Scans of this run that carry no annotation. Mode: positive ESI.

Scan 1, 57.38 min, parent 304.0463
{54.9550 3 | 69.0111 35 | 72.9320 3 | 81.1010 3 | 88.1050 5 | 89.0201 3 | 99.0700 9 | 101.1090 2 | 111.1021 100 | 113.0830 23 | 115.1150 3 | 123.9991 2 | 125.0040 4 | 127.0650 3 | 134.0080 3 | 144.0210 3 | 152.9390 3 | 159.9631 13 | 161.1640 3 | 162.9800 4 | 170.1650 3 | 171.0090 4 | 185.8790 3 | 186.9820 3 | 199.1940 13 | 213.1780 3 | 215.2180 6 | 216.0150 5 | 216.8391 4 | 233.9011 4 | 245.0050 3 | 246.1160 3 | 258.0270 5 | 268.1900 2 | 286.1860 4 | 287.2791 9}

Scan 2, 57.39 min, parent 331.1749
{54.9140 7 | 56.9510 2 | 69.1001 4 | 73.0430 5 | 82.9990 7 | 90.9570 14 | 92.1160 4 | 94.9681 5 | 98.9560 100 | 104.8791 4 | 111.0330 3 | 117.1220 6 | 119.1110 2 | 121.1300 4 | 123.1650 3 | 136.8800 3 | 148.9891 4 | 150.0870 3 | 157.0550 2 | 160.9391 5 | 163.1420 3 | 171.0470 2 | 173.1010 2 | 174.9031 3 | 176.8981 7 | 215.1861 6 | 217.1851 4 | 223.8360 4 | 228.9550 23 | 242.1970 3 | 265.1641 2 | 270.9601 19 | 274.9861 2 | 289.2850 5 | 312.8960 3 | 313.1990 2}

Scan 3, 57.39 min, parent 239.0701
{55.0421 3 | 56.9001 10 | 69.0440 4 | 70.9470 4 | 73.0360 27 | 81.0961 4 | 83.0980 6 | 84.9120 3 | 89.0680 15 | 91.0101 33 | 92.8870 3 | 95.0040 6 | 99.0261 4 | 105.0300 18 | 109.0820 4 | 119.0741 3 | 122.0630 3 | 123.0570 8 | 127.1411 4 | 129.0070 2 | 133.0360 6 | 137.0690 3 | 141.0161 2 | 148.9930 4 | 150.8830 3 | 159.9950 4 | 163.1680 2 | 164.0931 3 | 167.0880 4 | 175.0640 3 | 179.0760 4 | 183.0530 5 | 197.0680 2 | 210.9571 7 | 221.1080 63 | 239.0710 100}

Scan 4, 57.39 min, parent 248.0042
{57.0101 31 | 67.9850 13 | 68.9750 20 | 72.8931 18 | 97.1211 39 | 98.9871 42 | 99.9870 18 | 107.0800 13 | 109.0880 23 | 112.0470 19 | 116.0101 27 | 120.0680 17 | 122.1431 20 | 127.9861 31 | 128.9571 13 | 132.0320 12 | 133.8561 25 | 135.0500 12 | 135.8660 20 | 145.0881 23 | 148.9950 13 | 162.1660 16 | 163.8711 100 | 170.0050 12 | 174.0411 12 | 175.1410 16 | 176.1040 20 | 177.7850 25 | 178.1130 31 | 187.9440 15 | 189.2060 19 | 197.8191 14 | 216.0261 12 | 219.9890 84 | 225.0961 22 | 230.1090 49}

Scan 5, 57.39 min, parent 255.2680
{55.0030 52 | 66.9361 14 | 69.0250 100 | 71.0300 29 | 81.1101 39 | 82.9531 57 | 85.0071 24 | 95.1101 57 | 97.0881 50 | 99.0821 43 | 106.9681 25 | 109.0840 32 | 111.0660 48 | 114.0340 27 | 120.9941 24 | 123.1241 13 | 124.9290 15 | 126.9651 16 | 129.1300 19 | 133.0060 26 | 134.9960 31 | 142.0840 34 | 151.1901 16 | 152.9230 13 | 155.1350 15 | 157.1000 22 | 161.0751 14 | 170.9250 15 | 173.1810 19 | 194.9200 26 | 199.0291 37 | 210.9231 17 | 213.0541 27 | 219.1051 29 | 230.9630 38 | 237.1230 50}

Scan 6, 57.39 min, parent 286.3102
{57.0280 48 | 71.0451 17 | 83.0460 16 | 85.0310 22 | 86.0140 8 | 97.1030 12 | 98.8771 10 | 111.0170 7 | 114.0480 7 | 117.0530 13 | 125.0330 12 | 145.0320 64 | 153.0880 14 | 159.8301 12 | 160.8910 43 | 162.9430 94 | 176.8690 5 | 179.0220 7 | 187.1340 9 | 191.1910 5 | 198.1810 6 | 204.9661 8 | 214.8430 14 | 215.8940 7 | 217.0870 47 | 219.0260 100 | 226.1351 12 | 233.0630 10 | 244.0510 11 | 244.9480 41 | 263.0100 18 | 268.1490 8 | 269.1030 7 | 269.8350 6 | 270.2720 8 | 271.7281 7}

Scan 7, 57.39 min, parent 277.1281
{54.9090 4 | 56.9860 18 | 68.9200 3 | 71.0201 6 | 73.0670 2 | 80.9740 4 | 88.0520 2 | 88.9800 4 | 98.9981 3 | 105.1341 3 | 108.8730 3 | 117.1220 2 | 121.0810 3 | 129.0380 7 | 131.0290 7 | 133.0660 7 | 145.0680 5 | 147.1500 3 | 148.8561 4 | 156.9930 33 | 159.0470 26 | 161.1570 6 | 165.0260 4 | 171.1070 9 | 173.0990 3 | 175.1300 5 | 177.0270 7 | 179.0891 9 | 183.0780 12 | 199.0870 2 | 199.8711 3 | 203.0271 3 | 213.0181 3 | 221.1261 21 | 235.1570 100 | 259.1610 8}

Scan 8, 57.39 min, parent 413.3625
{56.9330 60 | 71.0670 68 | 81.1021 17 | 85.0720 41 | 94.9360 10 | 101.0550 20 | 110.9721 47 | 115.1431 26 | 129.0560 41 | 137.1010 11 | 145.0000 13 | 146.8730 10 | 154.9491 20 | 162.9540 16 | 171.1120 9 | 172.1260 8 | 183.9150 8 | 189.1661 14 | 194.9521 15 | 203.0391 36 | 206.9691 12 | 210.1470 9 | 219.1050 10 | 236.9651 10 | 253.2470 9 | 295.0520 9 | 300.2461 16 | 301.2081 100 | 303.1880 15 | 311.2341 15 | 313.3680 9 | 319.0271 11 | 325.1420 11 | 328.0650 12 | 331.6640 10 | 367.1441 13}

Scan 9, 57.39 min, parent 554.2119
{72.9240 13 | 148.9830 54 | 151.0661 21 | 169.0300 23 | 182.0060 16 | 213.2430 18 | 220.1390 16 | 222.9620 100 | 223.9641 29 | 225.0271 76 | 226.1350 15 | 227.0400 61 | 229.0181 34 | 239.0630 44 | 240.1201 29 | 241.1890 88 | 242.1540 17 | 242.9970 19 | 243.2970 15 | 283.7701 14 | 284.9380 33 | 295.9690 20 | 297.0681 32 | 298.2490 13 | 298.9560 14 | 299.3430 14 | 300.2921 18 | 301.0270 46 | 302.0141 13 | 302.8770 16 | 354.8870 45 | 355.2470 28 | 372.7480 23 | 404.1050 21 | 494.2410 16 | 512.5200 15}

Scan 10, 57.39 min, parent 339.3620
{54.9680 15 | 56.9570 100 | 69.0291 14 | 70.9821 55 | 81.9650 10 | 83.0310 38 | 85.0540 20 | 95.0530 17 | 100.9790 12 | 102.1050 13 | 109.0640 15 | 111.1270 20 | 123.0420 31 | 133.0680 14 | 138.0121 13 | 152.9590 14 | 161.0731 15 | 169.1090 11 | 173.0340 13 | 174.9960 16 | 188.9350 11 | 195.8541 12 | 207.2501 10 | 210.2260 15 | 211.9841 9 | 216.0591 12 | 217.0870 9 | 226.0740 17 | 227.1760 22 | 237.0400 24 | 244.1501 15 | 245.0280 10 | 269.3200 11 | 276.3080 9 | 293.2581 25 | 321.0551 30}

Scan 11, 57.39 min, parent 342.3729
{56.9051 50 | 57.9320 7 | 68.9100 7 | 71.0220 23 | 73.0100 38 | 74.0341 22 | 81.9420 8 | 84.0391 7 | 85.0340 37 | 91.0560 23 | 91.9230 6 | 99.0410 100 | 100.0210 74 | 123.1430 11 | 125.8440 7 | 127.0291 6 | 145.9230 5 | 148.1900 7 | 173.1280 7 | 187.9820 5 | 191.0150 6 | 195.9070 6 | 214.9910 11 | 215.8110 7 | 216.1390 6 | 225.1001 9 | 239.9680 11 | 257.9450 10 | 259.9450 6 | 282.3200 7 | 297.7601 10 | 306.9000 8 | 307.2660 6 | 313.8790 16 | 324.1920 16 | 325.9670 20}

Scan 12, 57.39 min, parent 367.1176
{58.9640 13 | 59.9840 2 | 84.9680 3 | 87.1040 12 | 89.0480 3 | 101.0171 100 | 123.1551 2 | 142.0161 5 | 155.0901 3 | 157.0981 2 | 163.0820 3 | 181.9960 2 | 195.2140 2 | 195.9641 3 | 225.9550 7 | 227.0961 8 | 240.9751 4 | 243.9720 20 | 245.0901 16 | 246.1601 3 | 254.0971 3 | 262.9830 3 | 280.7580 2 | 283.0130 2 | 286.9370 2 | 290.8530 5 | 296.7671 2 | 306.0751 6 | 309.3250 6 | 310.3350 2 | 314.9840 2 | 321.7471 2 | 350.3571 3 | 352.1571 2}

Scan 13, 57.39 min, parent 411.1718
{56.0630 8 | 64.9110 4 | 70.0431 7 | 107.1260 4 | 120.9431 17 | 145.0441 7 | 160.8530 7 | 164.9441 6 | 195.9070 8 | 210.2281 4 | 216.0300 7 | 219.1650 6 | 230.1180 6 | 231.0710 35 | 244.8650 11 | 251.2830 5 | 262.8300 4 | 271.2420 8 | 273.0710 24 | 274.9660 10 | 285.0221 5 | 290.1040 8 | 306.1660 6 | 307.9300 4 | 313.0401 4 | 318.2660 4 | 326.2730 5 | 327.0090 100 | 330.0920 5 | 339.1620 7 | 347.3400 4 | 353.7360 6 | 365.3620 4 | 369.0780 56 | 393.7340 7 | 395.7990 5}

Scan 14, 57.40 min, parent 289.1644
{56.9501 20 | 68.9761 9 | 70.9580 12 | 85.0480 24 | 95.1120 8 | 97.1320 9 | 98.9631 100 | 109.0730 6 | 119.1351 19 | 121.0181 10 | 133.0480 7 | 135.1150 6 | 155.0141 6 | 163.0920 14 | 163.9180 12 | 169.0691 8 | 170.8331 7 | 173.8861 9 | 175.0880 6 | 189.0940 14 | 201.9310 7 | 205.0131 6 | 216.8480 15 | 219.1300 6 | 219.8700 11 | 227.1740 11 | 228.8250 12 | 229.1930 19 | 233.0221 9 | 242.9720 9 | 243.9831 6 | 244.9190 8 | 253.2970 6 | 270.9280 18 | 271.2770 21 | 274.1011 11}

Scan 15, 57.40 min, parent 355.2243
{57.0140 3 | 70.9540 2 | 72.9341 64 | 74.9330 4 | 91.0001 62 | 92.9070 2 | 268.8430 13 | 269.2191 4 | 284.9701 100 | 302.9951 3}

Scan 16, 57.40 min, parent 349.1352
{57.0040 28 | 70.8790 5 | 83.1180 5 | 85.0910 12 | 99.9250 10 | 113.1520 5 | 114.1550 8 | 123.1550 7 | 134.9120 4 | 135.8871 5 | 136.9420 4 | 147.0291 100 | 148.8350 56 | 157.1470 4 | 172.0580 6 | 178.9941 8 | 183.0480 7 | 210.1381 5 | 222.1570 10 | 227.8020 5 | 228.9130 73 | 230.1080 5 | 230.9771 9 | 242.9570 6 | 247.2391 5 | 259.0551 10 | 262.0310 4 | 270.9711 13 | 278.0640 6 | 288.7920 5 | 289.2230 5 | 293.2881 8 | 301.0650 7 | 313.2760 5 | 321.1130 6 | 331.0510 8}

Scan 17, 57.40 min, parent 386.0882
{57.0400 16 | 71.0150 6 | 72.9530 22 | 91.0790 19 | 101.0620 36 | 110.9891 61 | 129.0201 100 | 147.1390 56 | 150.1980 3 | 167.0561 7 | 219.0821 5 | 221.9760 5 | 223.0391 9 | 224.1440 3 | 224.9891 3 | 226.0150 7 | 226.9800 14 | 228.0380 20 | 229.0620 5 | 240.2110 8 | 240.9731 10 | 241.9890 9 | 246.0871 4 | 246.8720 7 | 282.1121 5 | 284.8890 16 | 298.2280 3 | 299.0930 6 | 300.0430 4 | 301.0621 4 | 301.7990 3 | 319.9150 4 | 335.3490 5 | 354.9590 43 | 371.0400 3 | 372.9050 5}

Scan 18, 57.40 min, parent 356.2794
{56.9110 26 | 69.0350 7 | 71.0610 8 | 73.0760 84 | 73.9581 20 | 74.9191 5 | 75.9750 5 | 85.0151 12 | 85.8690 7 | 91.0411 93 | 92.0130 16 | 114.0930 8 | 118.0110 5 | 126.9950 6 | 130.0650 4 | 151.1210 9 | 161.0551 21 | 165.0531 5 | 177.0280 15 | 204.9781 5 | 208.0481 6 | 210.0531 6 | 212.2200 5 | 224.8770 5 | 226.9510 6 | 249.1510 24 | 252.9500 7 | 253.2750 5 | 268.9281 9 | 269.7090 11 | 270.1301 10 | 274.7990 4 | 284.8940 44 | 285.9870 100 | 321.2570 10 | 333.8330 4}

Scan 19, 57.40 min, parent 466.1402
{135.0560 21 | 151.0470 24 | 182.7810 11 | 219.1611 10 | 223.8870 11 | 230.1630 16 | 261.2710 10 | 261.9400 15 | 278.1940 16 | 294.0000 10 | 319.3080 17 | 336.6851 14 | 347.8340 14 | 353.1630 12 | 355.9470 12 | 360.7780 11 | 361.2100 15 | 362.0090 34 | 362.9431 100 | 363.3190 40 | 363.7730 16 | 367.3790 16 | 391.2470 10 | 392.0130 20 | 392.8620 16 | 397.8090 11 | 402.0410 12 | 410.0510 13 | 420.1260 14 | 427.2060 15 | 429.9950 17 | 430.9340 12 | 431.3110 14 | 433.0060 30 | 433.4490 10 | 448.9880 28}

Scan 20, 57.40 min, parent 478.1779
{90.8651 6 | 148.9621 48 | 150.9200 20 | 167.0240 45 | 167.9940 10 | 169.0690 23 | 221.0780 52 | 222.0280 13 | 223.0020 47 | 225.0920 50 | 225.9301 30 | 226.9600 79 | 229.0660 6 | 239.0551 71 | 239.8370 16 | 240.1810 12 | 241.0470 79 | 281.0951 7 | 283.1070 16 | 285.0551 13 | 295.1700 33 | 296.0820 14 | 297.0800 83 | 299.0140 51 | 299.8540 16 | 300.2000 17 | 301.0461 94 | 314.2030 8 | 315.2740 15 | 354.8800 10 | 355.2610 13 | 357.0070 10 | 368.9880 16 | 369.3521 7 | 369.9221 11 | 371.1320 100}

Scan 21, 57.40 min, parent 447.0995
{56.9470 14 | 71.0191 18 | 73.0051 19 | 74.9930 4 | 85.0560 16 | 91.0401 12 | 99.0770 17 | 100.1140 3 | 120.9750 2 | 148.9771 100 | 149.9121 2 | 151.0550 4 | 166.9880 19 | 168.9990 6 | 222.9670 3 | 225.0220 9 | 226.9871 2 | 241.0401 2 | 325.1451 2 | 326.9260 6 | 340.9690 3 | 342.9430 9 | 345.0070 4 | 358.8340 9 | 359.2100 7 | 360.0930 10 | 360.9670 66}

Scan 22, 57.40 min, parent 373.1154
{73.0441 67 | 73.9210 6 | 74.8800 12 | 90.9570 59 | 92.0010 12 | 92.9600 10 | 95.0600 4 | 101.0950 13 | 111.0131 15 | 112.0891 9 | 129.0570 10 | 130.0671 6 | 137.0081 4 | 149.9041 5 | 151.1100 9 | 166.8210 4 | 168.9020 7 | 169.8261 4 | 187.1021 5 | 211.1891 4 | 268.9501 6 | 271.0511 21 | 283.1620 7 | 284.9970 33 | 285.9550 13 | 286.9970 100 | 300.1241 4 | 301.0240 8 | 302.2180 4 | 302.9070 6 | 303.2330 4 | 354.9460 16 | 355.3151 8 | 356.0100 3 | 356.6651 5 | 357.1230 46}

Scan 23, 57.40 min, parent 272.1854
{57.0641 100 | 70.9700 46 | 74.0800 18 | 80.9890 19 | 83.0950 34 | 83.9440 23 | 86.8721 29 | 88.0720 26 | 97.1200 29 | 111.0581 38 | 114.0500 19 | 123.0700 62 | 125.1350 48 | 131.0441 17 | 133.1070 22 | 135.0350 21 | 139.1860 46 | 141.9220 21 | 144.1340 27 | 145.9101 20 | 148.9930 18 | 153.0660 56 | 159.0411 29 | 169.9061 27 | 172.0950 50 | 180.8240 17 | 191.1660 44 | 195.0970 44 | 201.9360 29 | 209.1760 30 | 229.9080 81 | 236.1200 19 | 237.1600 53 | 243.8720 26 | 253.9480 20 | 255.1471 34}

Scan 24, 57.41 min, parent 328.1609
{56.9271 6 | 70.9971 3 | 73.0531 8 | 91.0250 7 | 98.9911 17 | 150.9041 3 | 151.9881 3 | 153.0020 3 | 154.0080 3 | 220.9521 80 | 225.0950 36 | 227.0350 6 | 227.9321 2 | 230.0521 3 | 230.9130 2 | 233.8300 3 | 238.0091 3 | 238.9980 100 | 240.1500 2 | 251.7530 2 | 257.2570 3 | 293.2770 3 | 310.0370 6}

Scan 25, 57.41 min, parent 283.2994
{54.9241 11 | 56.9210 3 | 88.0940 36 | 142.0630 100}

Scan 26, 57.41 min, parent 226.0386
{54.9330 100 | 56.9471 4 | 68.9531 3 | 71.0140 4 | 73.0630 23 | 81.0520 3 | 83.0831 57 | 84.9940 4 | 95.0650 4 | 97.0340 3 | 100.1120 4 | 107.0850 3 | 109.0940 2 | 121.0960 6 | 123.1020 2 | 135.0750 2 | 141.0090 2 | 148.9810 2 | 209.1170 5}

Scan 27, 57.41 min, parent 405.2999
{56.9590 61 | 71.0470 96 | 85.0841 24 | 91.0170 17 | 92.0131 14 | 99.0540 14 | 123.0670 12 | 148.9921 93 | 149.8401 21 | 151.1071 16 | 151.9850 24 | 167.0040 18 | 168.0150 29 | 172.1860 12 | 189.0590 23 | 222.0630 19 | 223.2400 13 | 223.7390 15 | 224.1100 28 | 224.9771 33 | 226.0000 24 | 227.0291 100 | 228.1321 41 | 229.1041 12 | 240.1300 44 | 240.9251 50 | 241.9990 44 | 242.8480 12 | 296.1700 21 | 297.9431 48 | 298.3460 18 | 300.9680 46 | 302.1320 33 | 316.1750 14 | 363.3040 12 | 387.2691 14}

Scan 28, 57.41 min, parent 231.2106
{54.9200 42 | 56.9031 75 | 66.9521 39 | 69.0671 56 | 69.9431 24 | 71.0830 25 | 83.0280 24 | 93.0971 37 | 95.1110 35 | 97.1071 56 | 99.0661 31 | 101.0360 37 | 102.0631 34 | 105.0780 25 | 119.1240 79 | 120.9901 98 | 122.9320 44 | 129.0830 27 | 133.0260 24 | 135.0161 51 | 136.8910 31 | 143.1630 26 | 147.0461 100 | 153.0850 24 | 157.1140 55 | 161.0130 50 | 170.8680 26 | 171.2240 45 | 172.9651 23 | 175.1201 90 | 185.1231 49 | 186.9851 31 | 189.0651 34 | 194.9101 30 | 203.1061 55 | 213.1650 85}

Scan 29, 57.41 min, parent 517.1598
{73.1070 12 | 91.1220 7 | 148.9440 10 | 167.0060 4 | 221.0340 47 | 225.0130 51 | 226.9120 8 | 239.0081 100 | 257.0751 10 | 284.9701 9 | 295.0421 4 | 299.2650 5 | 333.0710 7 | 333.7960 5 | 335.0720 5 | 348.9540 4 | 354.0480 4 | 354.9901 14 | 355.3880 5 | 368.2470 4 | 383.2151 4 | 386.9250 5 | 413.0321 4 | 418.4420 7 | 429.0760 5 | 436.3651 5 | 446.2240 5 | 449.1050 5 | 456.9850 5 | 473.0750 4 | 474.2080 4 | 481.1681 4 | 489.1910 4 | 495.2241 6 | 498.7930 4 | 499.1511 7}

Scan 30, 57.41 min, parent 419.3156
{56.9800 23 | 59.9870 9 | 70.0450 5 | 71.0100 33 | 85.0940 11 | 86.1160 8 | 100.0991 4 | 101.0330 5 | 109.0040 4 | 148.9801 14 | 150.0840 25 | 150.9680 10 | 155.0541 5 | 171.1761 85 | 172.1481 100 | 196.9270 4 | 200.9130 4 | 201.8820 5 | 210.0360 4 | 216.8170 4 | 226.9491 6 | 247.0951 4 | 274.0520 5 | 276.0670 5 | 284.8490 4 | 292.7800 6 | 302.6861 5 | 303.2381 4 | 314.8271 4 | 320.8840 3 | 330.0221 4 | 358.1631 5 | 360.7360 4 | 379.0900 4 | 385.3451 6 | 403.2590 5}

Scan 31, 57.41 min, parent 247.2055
{42.9020 18 | 44.9250 21 | 54.9670 46 | 56.9950 60 | 59.0081 28 | 69.0300 31 | 81.0590 20 | 82.9961 40 | 91.1280 12 | 95.0961 13 | 97.0601 24 | 98.9760 14 | 114.9070 14 | 119.0520 16 | 121.0841 44 | 123.9880 13 | 131.0120 14 | 133.1230 28 | 135.0140 45 | 140.1050 20 | 145.0100 49 | 147.0790 16 | 149.1200 50 | 151.1111 17 | 155.9280 14 | 163.0090 52 | 171.0341 19 | 177.1770 24 | 184.0710 16 | 189.0580 24 | 201.0581 38 | 203.2181 14 | 205.1120 18 | 219.0361 68 | 223.9680 100 | 229.0101 66}

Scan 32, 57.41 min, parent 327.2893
{56.9910 6 | 58.8930 4 | 66.9920 4 | 68.9410 2 | 71.0720 5 | 80.9201 2 | 84.9691 3 | 95.1011 6 | 98.9221 100 | 109.0860 3 | 120.9680 2 | 122.9760 2 | 127.1460 3 | 137.0191 4 | 153.0201 17 | 154.8100 2 | 171.0320 6 | 174.9560 18 | 214.9250 4 | 228.0841 6 | 229.0371 6 | 232.9870 22 | 251.0650 15 | 309.1890 4}

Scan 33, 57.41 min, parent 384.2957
{56.9220 19 | 59.0340 100 | 66.9571 8 | 69.0660 7 | 86.0371 6 | 97.0420 11 | 99.9800 11 | 116.9480 10 | 127.0140 7 | 128.1460 9 | 175.1750 6 | 179.9230 10 | 192.9740 9 | 200.0681 11 | 203.0331 12 | 211.0211 10 | 237.7970 10 | 239.1850 9 | 241.2170 7 | 243.1181 8 | 253.1511 9 | 257.1871 15 | 263.1680 7 | 274.1080 18 | 294.0520 8 | 297.0020 22 | 308.0010 7 | 309.0690 7 | 319.0811 6 | 324.1650 11 | 327.2840 17 | 334.1900 8 | 338.1671 13 | 356.7771 13 | 366.2490 13 | 366.9560 12}

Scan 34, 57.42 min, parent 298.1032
{54.9660 29 | 56.9961 50 | 57.9470 11 | 59.0120 14 | 70.0970 22 | 71.0150 13 | 72.9660 38 | 74.0221 30 | 74.9081 12 | 80.9381 11 | 81.9940 19 | 87.0721 14 | 88.9960 15 | 90.9730 24 | 91.9631 22 | 92.9910 17 | 94.9320 10 | 97.1091 12 | 121.0570 11 | 137.9521 14 | 157.1420 11 | 181.9470 12 | 200.1640 11 | 212.2290 12 | 224.8680 15 | 225.2500 15 | 226.1290 77 | 227.0970 96 | 228.0461 100 | 228.9531 14 | 230.0690 15 | 237.9050 9 | 238.9680 9 | 251.9930 15 | 282.0251 31 | 284.0140 50}

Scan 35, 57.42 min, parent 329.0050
{57.0700 20 | 70.9890 8 | 84.0501 7 | 98.9591 91 | 119.0690 7 | 123.1460 7 | 125.0140 11 | 136.9760 6 | 148.9390 100 | 158.8821 5 | 160.9540 8 | 165.0741 8 | 169.1640 6 | 199.9890 5 | 210.1290 8 | 211.1021 10 | 221.1090 9 | 222.8921 30 | 224.1370 7 | 224.9510 6 | 225.9871 13 | 227.0730 28 | 227.9531 11 | 228.7450 10 | 229.1090 6 | 232.2350 9 | 239.1050 12 | 240.0401 10 | 241.0500 49 | 252.9400 8 | 261.9020 7 | 270.1520 15 | 277.0280 12 | 283.8331 7 | 288.9340 6 | 306.8110 6}

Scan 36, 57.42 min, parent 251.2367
{56.8910 10 | 59.0401 100 | 95.0350 10 | 99.0230 20 | 105.0140 2 | 116.9320 2 | 120.0380 9 | 121.0440 3 | 123.0470 2 | 149.0470 35 | 152.9760 6 | 162.9160 2 | 175.0300 3 | 177.0360 3 | 194.9880 3 | 228.0580 4 | 233.1220 11}

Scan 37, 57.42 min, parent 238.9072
{56.9580 12 | 58.9630 6 | 69.0190 3 | 71.0810 4 | 72.9820 19 | 83.0290 6 | 84.9330 4 | 89.1250 26 | 91.0460 82 | 104.9970 46 | 107.0250 4 | 109.1011 9 | 111.0870 3 | 119.0751 5 | 123.0760 9 | 128.9021 2 | 133.0381 9 | 137.1640 4 | 148.9550 11 | 154.9951 4 | 158.9261 3 | 161.0821 4 | 163.0200 10 | 165.1021 3 | 166.9551 2 | 170.9291 3 | 175.1501 4 | 177.1561 2 | 179.0230 3 | 179.9970 4 | 183.0611 5 | 192.9550 3 | 207.0200 3 | 211.0661 9 | 221.0891 100 | 222.2691 5}

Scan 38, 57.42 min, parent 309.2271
{44.9160 2 | 56.9730 15 | 59.0240 3 | 72.9321 26 | 74.0300 6 | 85.0851 5 | 91.0291 21 | 92.0040 7 | 102.9110 4 | 121.1181 4 | 133.0351 3 | 147.0701 3 | 149.0640 4 | 165.0940 4 | 171.0251 2 | 172.1140 3 | 179.1220 4 | 182.9560 5 | 190.9200 3 | 221.1070 31 | 222.1591 86 | 225.0240 23 | 225.9780 42 | 228.1580 3 | 238.1290 5 | 239.0470 35 | 240.1371 100 | 242.8930 3 | 244.8950 4 | 249.1760 6 | 252.0800 5 | 252.9511 3 | 276.9680 4 | 284.0370 6 | 288.9700 2 | 294.1550 6}

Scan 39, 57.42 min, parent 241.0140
{42.9510 24 | 54.9710 68 | 67.0340 20 | 69.0300 100 | 70.9950 67 | 73.0881 40 | 81.0991 42 | 83.0400 75 | 92.8861 29 | 97.1151 73 | 105.0680 68 | 107.0520 38 | 109.1220 69 | 110.9770 54 | 113.9650 29 | 115.1021 19 | 123.0900 47 | 125.0390 27 | 131.0661 21 | 135.0000 36 | 145.1800 34 | 149.0780 23 | 155.0721 22 | 157.0200 43 | 159.0630 25 | 163.0191 17 | 180.9480 44 | 182.9500 18 | 185.0770 33 | 194.9990 22 | 197.0250 57 | 199.0091 22 | 213.1390 26 | 215.1960 18 | 218.1181 25 | 223.0950 98}

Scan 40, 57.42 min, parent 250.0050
{56.9550 87 | 57.9320 49 | 58.9840 58 | 59.9150 24 | 74.9940 15 | 82.0740 19 | 82.9771 25 | 86.9060 20 | 88.1151 22 | 98.8881 22 | 101.0201 100 | 105.1280 44 | 116.9290 17 | 118.1130 54 | 119.1010 28 | 127.1580 16 | 130.0450 16 | 136.1560 28 | 137.8680 20 | 141.0301 14 | 150.0150 14 | 157.1480 15 | 159.8370 15 | 161.0340 20 | 161.8931 28 | 170.0380 31 | 192.9890 22 | 194.0910 71 | 204.1441 44 | 205.1491 23 | 205.8211 57 | 214.8981 14 | 221.9960 61 | 232.0070 82 | 232.9080 23 | 239.8150 14}

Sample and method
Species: Homo sapiens
Mass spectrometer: Orbitrap Eclipse
Study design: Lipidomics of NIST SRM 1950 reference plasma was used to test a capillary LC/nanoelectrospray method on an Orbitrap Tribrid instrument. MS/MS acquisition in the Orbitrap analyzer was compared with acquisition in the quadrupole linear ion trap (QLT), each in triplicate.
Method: MS/MS in quadrupole linear ion trap
Material: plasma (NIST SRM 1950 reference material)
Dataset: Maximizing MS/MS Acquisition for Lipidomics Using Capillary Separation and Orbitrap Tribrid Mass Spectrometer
